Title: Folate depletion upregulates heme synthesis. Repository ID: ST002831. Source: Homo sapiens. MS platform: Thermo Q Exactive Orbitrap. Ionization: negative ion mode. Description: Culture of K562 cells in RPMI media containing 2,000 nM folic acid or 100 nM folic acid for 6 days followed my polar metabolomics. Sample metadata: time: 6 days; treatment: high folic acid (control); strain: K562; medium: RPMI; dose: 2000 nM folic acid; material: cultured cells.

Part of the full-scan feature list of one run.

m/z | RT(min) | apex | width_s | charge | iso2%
372.057 | 9.65 | 9.7e4 | 26 | - | -
284.041 | 9.65 | 9.6e4 | 8 | - | -
212.020 | 9.65 | 9.2e4 | 15 | - | -
257.030 | 9.65 | 8.9e4 | 19 | - | -
269.030 | 9.65 | 8.0e4 | 6 | - | -
489.142 | 9.67 | 6.6e5 | 10 | - | -
294.051 | 9.67 | 2.2e5 | 9 | - | -
331.046 | 9.69 | 6.0e5 | 9 | 1 | 10
173.009 | 9.69 | 4.4e5 | 26 | - | -
146.054 | 9.69 | 4.3e5 | 11 | - | -
152.059 | 9.69 | 3.5e5 | 13 | - | -
146.093 | 9.69 | 2.9e5 | 11 | - | -
379.052 | 9.69 | 2.3e5 | 12 | - | -
231.051 | 9.69 | 2.3e5 | 10 | - | -
213.017 | 9.69 | 2.1e5 | 13 | - | -
371.073 | 9.69 | 2.0e5 | 9 | - | -
287.101 | 9.69 | 1.9e5 | 9 | - | -
248.058 | 9.69 | 1.8e5 | 12 | - | -
174.101 | 9.69 | 1.8e5 | 13 | - | -
184.001 | 9.69 | 1.7e5 | 13 | - | -
186.025 | 9.69 | 1.7e5 | 15 | - | -
146.059 | 9.69 | 1.6e5 | 11 | - | -
347.043 | 9.69 | 1.6e5 | 9 | - | -
98.974 | 9.69 | 1.5e5 | 13 | - | -
383.084 | 9.69 | 1.3e5 | 11 | - | -
235.046 | 9.69 | 1.2e5 | 9 | - | -
257.091 | 9.69 | 1.2e5 | 6 | - | -
307.985 | 9.69 | 1.1e5 | 6 | - | -
154.998 | 9.69 | 1.1e5 | 26 | - | -
468.129 | 9.69 | 1.1e5 | 8 | - | -
236.030 | 9.69 | 1.0e5 | 11 | - | -
271.045 | 9.69 | 9.8e4 | 8 | - | -
293.098 | 9.69 | 9.4e4 | 4 | - | -
681.216 | 9.69 | 9.2e4 | 11 | - | -
254.030 | 9.69 | 8.7e4 | 29 | - | -
326.052 | 9.69 | 8.5e4 | 33 | - | -
285.018 | 9.69 | 8.5e4 | 12 | - | -
276.036 | 9.69 | 7.9e4 | 11 | - | -
397.115 | 9.71 | 7.6e5 | 10 | 1 | -
152.012 | 9.72 | 7.1e5 | 17 | - | -
147.043 | 9.72 | 7.0e5 | 13 | - | -
168.043 | 9.72 | 5.9e5 | 15 | - | -
112.040 | 9.72 | 5.7e5 | 15 | - | -
175.038 | 9.72 | 4.8e5 | 13 | - | -
95.962 | 9.72 | 4.7e5 | 15 | - | -
192.051 | 9.72 | 4.6e5 | 17 | - | -
226.048 | 9.72 | 2.9e5 | 14 | - | -
335.062 | 9.72 | 2.3e5 | 15 | 1 | -
343.076 | 9.72 | 1.7e5 | 11 | - | -
167.035 | 9.72 | 1.5e5 | 19 | - | -
548.190 | 9.72 | 1.3e5 | 11 | - | -
265.056 | 9.72 | 1.2e5 | 24 | - | -
318.062 | 9.72 | 9.2e4 | 4 | - | -
116.035 | 9.72 | 9.2e4 | 9 | - | -
331.055 | 9.72 | 8.2e4 | 11 | - | -
512.178 | 9.72 | 8.1e4 | 9 | - | -
695.247 | 9.74 | 3.2e5 | 9 | 1 | -
280.035 | 9.76 | 8.1e5 | 12 | - | -
351.094 | 9.76 | 4.2e5 | 14 | - | -
204.023 | 9.76 | 3.5e5 | 21 | - | -
174.052 | 9.76 | 2.4e5 | 11 | - | -
659.232 | 9.76 | 2.2e5 | 9 | 1 | -
365.125 | 9.76 | 2.0e5 | 7 | - | -
427.125 | 9.76 | 2.0e5 | 12 | 1 | -
173.979 | 9.76 | 1.9e5 | 13 | - | -
123.993 | 9.76 | 1.4e5 | 15 | - | -
238.016 | 9.76 | 8.7e4 | 17 | - | -
224.000 | 9.76 | 8.3e4 | 6 | - | -
514.111 | 9.78 | 1.1e5 | 13 | - | -
174.034 | 9.79 | 7.3e5 | 15 | - | -
218.067 | 9.79 | 2.2e5 | 21 | - | -
278.057 | 9.79 | 1.2e5 | 9 | - | -
145.014 | 9.79 | 1.2e5 | 15 | - | -
256.046 | 9.79 | 8.5e4 | 33 | - | -
294.083 | 9.79 | 8.2e4 | 12 | - | -
80.965 | 9.79 | 8.0e4 | 36 | - | -
301.065 | 9.83 | 4.0e5 | 8 | 1 | -
343.091 | 9.83 | 2.7e5 | 11 | 1 | -
300.049 | 9.83 | 2.6e5 | 13 | 1 | -
196.025 | 9.83 | 2.2e5 | 24 | - | -
386.073 | 9.83 | 1.8e5 | 11 | - | -
221.030 | 9.83 | 1.4e5 | 11 | - | -
300.036 | 9.83 | 1.1e5 | 25 | - | -
112.051 | 9.83 | 1.1e5 | 82 | - | -
351.057 | 9.85 | 9.1e4 | 18 | - | -
201.040 | 9.87 | 6.2e5 | 11 | - | -
215.020 | 9.87 | 3.9e5 | 32 | - | -
320.062 | 9.87 | 3.8e5 | 24 | - | -
132.024 | 9.87 | 3.0e5 | 6 | - | -
249.025 | 9.87 | 2.2e5 | 13 | - | -
247.046 | 9.87 | 1.8e5 | 17 | - | -
127.004 | 9.87 | 1.4e5 | 75 | - | -
321.046 | 9.87 | 1.4e5 | 13 | - | -
278.068 | 9.87 | 1.2e5 | 10 | - | -
132.023 | 9.87 | 1.2e5 | 11 | - | -
170.009 | 9.87 | 1.1e5 | 21 | - | -
411.068 | 9.87 | 9.3e4 | 13 | - | -
228.051 | 9.87 | 8.6e4 | 14 | - | -
231.014 | 9.87 | 8.0e4 | 5 | - | -
315.096 | 9.88 | 3.4e5 | 9 | - | -
364.052 | 9.90 | 7.3e5 | 15 | 1 | 2
181.014 | 9.90 | 6.8e5 | 26 | - | -
137.041 | 9.90 | 4.0e5 | 11 | - | -
198.041 | 9.90 | 2.6e5 | 17 | - | -
275.041 | 9.90 | 1.8e5 | 18 | - | -
133.027 | 9.90 | 1.8e5 | 11 | - | -
343.048 | 9.90 | 1.5e5 | 10 | - | -
189.004 | 9.90 | 1.5e5 | 15 | - | -
269.030 | 9.90 | 1.2e5 | 26 | - | -
200.056 | 9.90 | 1.2e5 | 15 | - | -
129.092 | 9.90 | 9.5e4 | 228 | - | -
272.053 | 9.90 | 9.3e4 | 12 | - | -
287.049 | 9.92 | 7.9e5 | 9 | 1 | -
367.052 | 9.92 | 1.9e5 | 11 | - | -
354.072 | 9.92 | 1.4e5 | 11 | - | -
303.015 | 9.92 | 1.4e5 | 7 | - | -
342.046 | 9.92 | 1.2e5 | 15 | - | -
299.041 | 9.92 | 1.2e5 | 20 | - | -
385.042 | 9.92 | 8.6e4 | 13 | - | -
187.988 | 9.94 | 5.0e5 | 13 | - | -
217.035 | 9.94 | 4.3e5 | 15 | - | -
211.025 | 9.94 | 3.8e5 | 15 | - | -
304.045 | 9.94 | 2.8e5 | 9 | - | -
244.046 | 9.94 | 2.1e5 | 12 | - | -
337.077 | 9.94 | 1.5e5 | 12 | - | -
326.026 | 9.94 | 1.4e5 | 6 | - | -
267.025 | 9.94 | 1.2e5 | 11 | - | -
284.041 | 9.94 | 1.1e5 | 12 | - | -
184.025 | 9.94 | 1.0e5 | 37 | - | -
132.037 | 9.94 | 9.8e4 | 13 | - | -
169.014 | 9.94 | 9.5e4 | 35 | - | -
257.030 | 9.94 | 8.5e4 | 20 | - | -
197.020 | 9.94 | 8.4e4 | 9 | - | -
234.062 | 9.96 | 7.4e5 | 15 | 1 | -
361.041 | 9.96 | 5.3e5 | 15 | 1 | -
261.025 | 9.96 | 3.6e5 | 14 | 1 | -
273.025 | 9.96 | 3.2e5 | 20 | 1 | -
229.012 | 9.96 | 2.5e5 | 11 | - | -
362.073 | 9.96 | 1.4e5 | 24 | - | -
478.089 | 9.96 | 8.2e4 | 9 | 1 | -
322.078 | 9.97 | 5.8e5 | 12 | 1 | -
306.047 | 9.97 | 4.6e5 | 13 | 1 | 7
308.062 | 9.97 | 3.6e5 | 12 | 1 | 3
346.056 | 9.97 | 3.4e5 | 16 | 1 | -
206.067 | 9.97 | 3.0e5 | 17 | - | -
229.035 | 9.97 | 3.0e5 | 25 | - | -
309.046 | 9.97 | 1.8e5 | 15 | - | -
204.051 | 9.97 | 1.8e5 | 11 | - | -
358.018 | 9.97 | 1.8e5 | 7 | - | -
462.082 | 9.97 | 1.7e5 | 12 | - | -
246.062 | 9.97 | 1.5e5 | 29 | - | -
392.084 | 9.97 | 1.3e5 | 21 | - | -
125.024 | 9.97 | 1.2e5 | 15 | - | -
232.046 | 9.97 | 1.1e5 | 15 | - | -
176.056 | 9.97 | 1.1e5 | 11 | - | -
328.031 | 9.97 | 1.1e5 | 19 | - | -
332.039 | 9.97 | 1.1e5 | 4 | - | -
213.023 | 9.97 | 9.9e4 | 13 | - | -
334.125 | 9.97 | 9.9e4 | 12 | - | -
134.047 | 9.97 | 9.3e4 | 17 | - | -
338.067 | 9.97 | 8.8e4 | 9 | - | -
87.045 | 9.97 | 8.3e4 | 541 | - | -
269.041 | 9.97 | 8.1e4 | 14 | - | -
343.020 | 9.97 | 8.1e4 | 6 | - | -
308.079 | 9.99 | 7.4e5 | 11 | 1 | -
274.057 | 9.99 | 7.0e5 | 18 | 1 | -
319.076 | 9.99 | 1.6e5 | 9 | 1 | -
336.070 | 9.99 | 1.2e5 | 9 | - | -
282.083 | 9.99 | 1.1e5 | 10 | - | -
187.025 | 10.01 | 2.8e5 | 19 | - | -
336.110 | 10.01 | 2.4e5 | 7 | - | -
283.021 | 10.01 | 1.5e5 | 12 | - | -
286.057 | 10.01 | 1.4e5 | 35 | 1 | -
248.077 | 10.01 | 1.1e5 | 10 | - | -
211.001 | 10.01 | 9.0e4 | 17 | - | -
240.015 | 10.01 | 8.8e4 | 16 | - | -
400.052 | 10.01 | 8.1e4 | 16 | - | -
243.014 | 10.05 | 4.2e5 | 19 | 1 | -
234.025 | 10.05 | 4.1e5 | 17 | - | -
116.035 | 10.05 | 3.7e5 | 13 | - | -
76.970 | 10.05 | 2.9e5 | 511 | - | -
166.998 | 10.05 | 2.9e5 | 13 | - | -
347.122 | 10.05 | 1.0e5 | 14 | - | -
168.030 | 10.05 | 1.0e5 | 19 | - | -
447.991 | 10.05 | 8.8e4 | 17 | 1 | -
359.037 | 10.05 | 8.7e4 | 9 | - | -
487.100 | 10.06 | 1.2e5 | 12 | 1 | -
364.069 | 10.08 | 3.7e5 | 11 | 1 | -
186.038 | 10.08 | 2.5e5 | 24 | - | -
609.082 | 10.08 | 2.0e5 | 14 | - | -
259.022 | 10.08 | 1.9e5 | 13 | - | -
363.073 | 10.08 | 1.2e5 | 8 | - | -
271.057 | 10.08 | 1.2e5 | 13 | - | -
460.073 | 10.08 | 1.2e5 | 16 | 1 | -
351.102 | 10.08 | 1.1e5 | 10 | - | -
429.058 | 10.08 | 8.2e4 | 11 | - | -
313.044 | 10.10 | 6.8e5 | 12 | - | -
298.070 | 10.12 | 8.5e5 | 11 | 1 | -
72.993 | 10.12 | 2.2e5 | 15 | - | -
210.028 | 10.12 | 1.7e5 | 13 | - | -
377.034 | 10.12 | 1.4e5 | 13 | - | -
789.144 | 10.12 | 1.2e5 | 15 | - | -
425.003 | 10.12 | 1.2e5 | 9 | - | -
378.067 | 10.12 | 1.1e5 | 15 | - | -
323.028 | 10.14 | 2.8e5 | 14 | - | -
628.058 | 10.15 | 5.7e5 | 15 | 1 | 5
755.079 | 10.15 | 1.9e5 | 15 | - | -
294.993 | 10.15 | 1.5e5 | 21 | - | -
335.042 | 10.15 | 1.4e5 | 15 | 1 | -
111.020 | 10.15 | 1.3e5 | 17 | - | -
415.052 | 10.15 | 1.2e5 | 13 | - | -
73.029 | 10.15 | 1.0e5 | 95 | - | -
563.069 | 10.15 | 1.0e5 | 14 | 1 | -
310.020 | 10.17 | 1.6e5 | 21 | - | -
494.046 | 10.17 | 1.4e5 | 13 | - | -
78.959 | 10.19 | 3.1e5 | 15 | - | -
136.040 | 10.19 | 2.1e5 | 17 | - | -
644.023 | 10.19 | 1.3e5 | 15 | 1 | -
228.015 | 10.19 | 1.3e5 | 24 | - | -
322.044 | 10.19 | 1.2e5 | 14 | - | -
361.018 | 10.21 | 8.0e5 | 9 | 1 | 3
404.024 | 10.21 | 1.9e5 | 9 | 1 | -
331.007 | 10.21 | 8.0e4 | 10 | - | -
273.038 | 10.23 | 8.2e5 | 12 | 1 | -
72.009 | 10.23 | 8.2e5 | 11 | - | -
374.037 | 10.23 | 3.8e5 | 28 | 1 | -
219.051 | 10.23 | 1.7e5 | 15 | - | -
220.014 | 10.23 | 1.4e5 | 13 | - | -
161.009 | 10.23 | 1.1e5 | 22 | - | -
389.013 | 10.23 | 1.1e5 | 9 | - | -
287.052 | 10.23 | 9.5e4 | 16 | - | -
288.036 | 10.24 | 1.6e5 | 15 | - | -
239.019 | 10.24 | 1.1e5 | 16 | - | -
398.956 | 10.24 | 8.2e4 | 8 | - | -
346.018 | 10.26 | 8.2e5 | 8 | 1 | 3
176.020 | 10.26 | 6.0e5 | 11 | - | -
183.030 | 10.26 | 5.2e5 | 17 | - | -
359.026 | 10.26 | 4.9e5 | 8 | 1 | -
158.046 | 10.26 | 4.2e5 | 13 | - | -
143.022 | 10.26 | 3.9e5 | 13 | - | -
432.078 | 10.26 | 3.6e5 | 23 | 1 | -
142.998 | 10.26 | 3.0e5 | 15 | - | -
285.025 | 10.26 | 2.7e5 | 7 | - | -
315.036 | 10.26 | 2.4e5 | 8 | 1 | -
258.038 | 10.26 | 2.0e5 | 12 | - | -
195.030 | 10.26 | 1.6e5 | 24 | - | -
246.968 | 10.26 | 1.5e5 | 10 | - | -
98.025 | 10.26 | 1.1e5 | 28 | - | -
329.015 | 10.26 | 1.0e5 | 8 | - | -
233.030 | 10.26 | 9.7e4 | 14 | - | -
418.099 | 10.26 | 9.6e4 | 10 | - | -
390.068 | 10.26 | 8.8e4 | 14 | - | -
383.052 | 10.26 | 8.0e4 | 12 | 2 | -
224.017 | 10.26 | 7.9e4 | 11 | - | -
219.014 | 10.30 | 4.7e5 | 17 | - | -
153.030 | 10.30 | 4.3e5 | 15 | - | -
248.041 | 10.30 | 2.7e5 | 11 | 1 | -
356.003 | 10.30 | 2.0e5 | 11 | - | -
372.057 | 10.30 | 1.7e5 | 13 | - | -
141.019 | 10.30 | 1.6e5 | 15 | - | -
342.047 | 10.30 | 1.4e5 | 15 | - | -
363.098 | 10.30 | 1.2e5 | 13 | - | -
185.009 | 10.30 | 9.9e4 | 15 | - | -
154.999 | 10.30 | 9.5e4 | 33 | - | -
866.129 | 10.30 | 8.7e4 | 17 | 1 | -
143.035 | 10.30 | 8.1e4 | 15 | - | -
157.014 | 10.33 | 5.2e5 | 20 | 1 | -
349.089 | 10.33 | 3.5e5 | 10 | 1 | -
382.550 | 10.33 | 2.8e5 | 12 | 1 | -
330.047 | 10.33 | 2.5e5 | 24 | 1 | -
350.073 | 10.33 | 2.4e5 | 13 | 1 | -
293.051 | 10.33 | 1.8e5 | 51 | - | -
409.053 | 10.33 | 1.7e5 | 14 | 1 | -
335.062 | 10.33 | 1.6e5 | 12 | - | -
296.041 | 10.33 | 1.2e5 | 10 | 1 | -
268.030 | 10.33 | 1.0e5 | 29 | - | -
111.009 | 10.33 | 8.1e4 | 22 | - | -
416.084 | 10.33 | 8.0e4 | 12 | - | -
347.040 | 10.37 | 4.7e5 | 11 | 1 | -
229.083 | 10.37 | 1.1e5 | 10 | - | -
233.078 | 10.37 | 1.1e5 | 17 | - | -
171.041 | 10.37 | 9.2e4 | 20 | - | -
145.014 | 10.41 | 6.4e5 | 11 | - | -
245.030 | 10.41 | 6.2e5 | 14 | 1 | -
177.040 | 10.41 | 4.5e5 | 11 | - | -
260.041 | 10.41 | 3.3e5 | 17 | 1 | -
101.024 | 10.41 | 2.9e5 | 15 | - | -
489.993 | 10.41 | 1.9e5 | 15 | 1 | -
299.052 | 10.41 | 1.5e5 | 14 | - | -
230.030 | 10.41 | 1.4e5 | 12 | - | -
138.020 | 10.41 | 1.1e5 | 39 | - | -
159.030 | 10.41 | 1.1e5 | 15 | - | -
332.062 | 10.41 | 9.7e4 | 21 | - | -
269.041 | 10.41 | 9.4e4 | 12 | - | -
258.025 | 10.43 | 2.8e5 | 16 | 1 | -
184.007 | 10.44 | 1.9e5 | 17 | - | -
231.027 | 10.44 | 1.5e5 | 11 | - | -
149.028 | 10.44 | 1.4e5 | 11 | - | -
124.004 | 10.44 | 1.0e5 | 22 | - | -
120.012 | 10.44 | 1.0e5 | 13 | - | -
256.046 | 10.44 | 9.1e4 | 23 | - | -
260.998 | 10.44 | 8.9e4 | 10 | - | -
150.020 | 10.48 | 8.4e5 | 17 | 1 | -
146.046 | 10.48 | 7.6e5 | 9 | - | -
279.053 | 10.48 | 5.6e5 | 4 | 1 | -
239.004 | 10.48 | 2.1e5 | 13 | - | -
123.009 | 10.48 | 1.8e5 | 17 | - | -
229.000 | 10.48 | 1.6e5 | 17 | - | -
156.943 | 10.48 | 1.4e5 | 26 | - | -
154.947 | 10.48 | 1.1e5 | 15 | - | -
155.994 | 10.48 | 1.0e5 | 20 | - | -
316.981 | 10.48 | 9.9e4 | 12 | - | -
259.045 | 10.48 | 8.7e4 | 14 | - | -
190.036 | 10.48 | 8.1e4 | 11 | - | -
241.035 | 10.50 | 4.6e5 | 14 | 1 | -
334.992 | 10.50 | 1.1e5 | 13 | - | -
228.051 | 10.52 | 5.5e5 | 12 | 1 | -
124.988 | 10.52 | 5.3e5 | 37 | 1 | -
144.030 | 10.52 | 4.9e5 | 15 | - | -
140.012 | 10.52 | 4.4e5 | 15 | - | -
223.025 | 10.52 | 4.0e5 | 20 | - | -
172.958 | 10.52 | 2.9e5 | 17 | - | -
100.040 | 10.52 | 1.8e5 | 17 | - | -
172.025 | 10.52 | 1.3e5 | 28 | - | -
329.063 | 10.53 | 8.6e4 | 12 | - | -
313.031 | 10.53 | 8.0e4 | 11 | - | -
185.020 | 10.55 | 8.0e5 | 17 | 1 | -
141.031 | 10.55 | 2.4e5 | 28 | - | -
308.062 | 10.55 | 2.4e5 | 14 | 1 | -
232.046 | 10.55 | 1.7e5 | 10 | - | -
283.057 | 10.55 | 1.1e5 | 11 | - | -
312.036 | 10.55 | 9.7e4 | 14 | - | -
219.062 | 10.55 | 9.1e4 | 13 | - | -
386.073 | 10.57 | 2.2e5 | 11 | 1 | -
378.068 | 10.57 | 8.0e4 | 12 | - | -
283.009 | 10.59 | 8.0e5 | 17 | 1 | -
266.088 | 10.59 | 9.8e4 | 9 | - | -
336.061 | 10.59 | 8.5e4 | 6 | - | -
265.056 | 10.59 | 8.1e4 | 13 | - | -
242.030 | 10.61 | 7.4e5 | 10 | 1 | -
187.025 | 10.62 | 2.4e5 | 15 | - | -
228.028 | 10.62 | 1.2e5 | 19 | - | -
436.050 | 10.62 | 8.1e4 | 9 | - | -
480.982 | 10.66 | 5.6e5 | 17 | 1 | 4
103.051 | 10.66 | 2.8e5 | 11 | - | -
437.034 | 10.66 | 2.4e5 | 19 | 1 | -
160.025 | 10.66 | 2.0e5 | 15 | - | -
466.060 | 10.66 | 2.0e5 | 10 | - | -
175.036 | 10.66 | 1.7e5 | 13 | - | -
280.978 | 10.66 | 1.2e5 | 18 | - | -
502.950 | 10.66 | 1.1e5 | 14 | 1 | -
376.997 | 10.66 | 9.2e4 | 10 | - | -
113.036 | 10.66 | 8.6e4 | 20 | - | -
367.052 | 10.68 | 9.5e4 | 19 | - | -
370.089 | 10.68 | 8.2e4 | 13 | - | -
134.046 | 10.70 | 7.9e5 | 15 | 1 | -
320.030 | 10.70 | 4.3e5 | 13 | - | -
279.053 | 10.70 | 3.8e5 | 4 | - | -
384.042 | 10.70 | 2.0e5 | 13 | - | -
350.054 | 10.70 | 1.8e5 | 16 | - | -
198.986 | 10.70 | 1.7e5 | 13 | - | -
105.023 | 10.70 | 1.7e5 | 17 | - | -
228.012 | 10.70 | 1.3e5 | 9 | - | -
406.024 | 10.70 | 1.1e5 | 10 | - | -
249.042 | 10.70 | 9.7e4 | 4 | - | -
195.986 | 10.70 | 9.2e4 | 11 | - | -
435.051 | 10.70 | 9.0e4 | 8 | - | -
347.042 | 10.73 | 5.8e5 | 9 | - | -
163.025 | 10.73 | 5.5e5 | 24 | - | -
133.019 | 10.73 | 2.9e5 | 11 | - | -
133.010 | 10.73 | 2.5e5 | 9 | - | -
236.988 | 10.73 | 1.7e5 | 12 | - | -
299.052 | 10.73 | 1.5e5 | 13 | - | -
239.020 | 10.73 | 1.1e5 | 23 | - | -
296.963 | 10.73 | 9.5e4 | 8 | - | -
325.990 | 10.73 | 9.1e4 | 10 | - | -
133.055 | 10.73 | 9.0e4 | 9 | - | -
391.032 | 10.77 | 8.2e5 | 11 | - | -
158.009 | 10.77 | 8.0e5 | 13 | - | -
277.037 | 10.77 | 7.1e5 | 10 | - | -
78.959 | 10.77 | 6.5e5 | 13 | - | -
274.025 | 10.77 | 5.2e5 | 8 | - | -
135.018 | 10.77 | 5.2e5 | 13 | - | -
247.026 | 10.77 | 4.0e5 | 6 | 1 | -
299.041 | 10.77 | 3.9e5 | 17 | 1 | -
311.052 | 10.77 | 3.4e5 | 15 | - | -
193.035 | 10.77 | 3.3e5 | 17 | - | -
143.108 | 10.77 | 3.3e5 | 306 | - | -
396.972 | 10.77 | 3.0e5 | 12 | - | -
273.025 | 10.77 | 2.9e5 | 25 | - | -
352.982 | 10.77 | 2.4e5 | 10 | - | -
304.008 | 10.77 | 2.3e5 | 13 | - | -
107.023 | 10.77 | 2.3e5 | 17 | - | -
276.041 | 10.77 | 2.1e5 | 8 | - | -
308.992 | 10.77 | 2.0e5 | 8 | - | -
322.030 | 10.77 | 1.9e5 | 14 | 1 | -
379.033 | 10.77 | 1.7e5 | 7 | - | -
386.969 | 10.77 | 1.3e5 | 5 | - | -
430.959 | 10.77 | 1.1e5 | 10 | - | -
335.043 | 10.77 | 8.8e4 | 10 | - | -
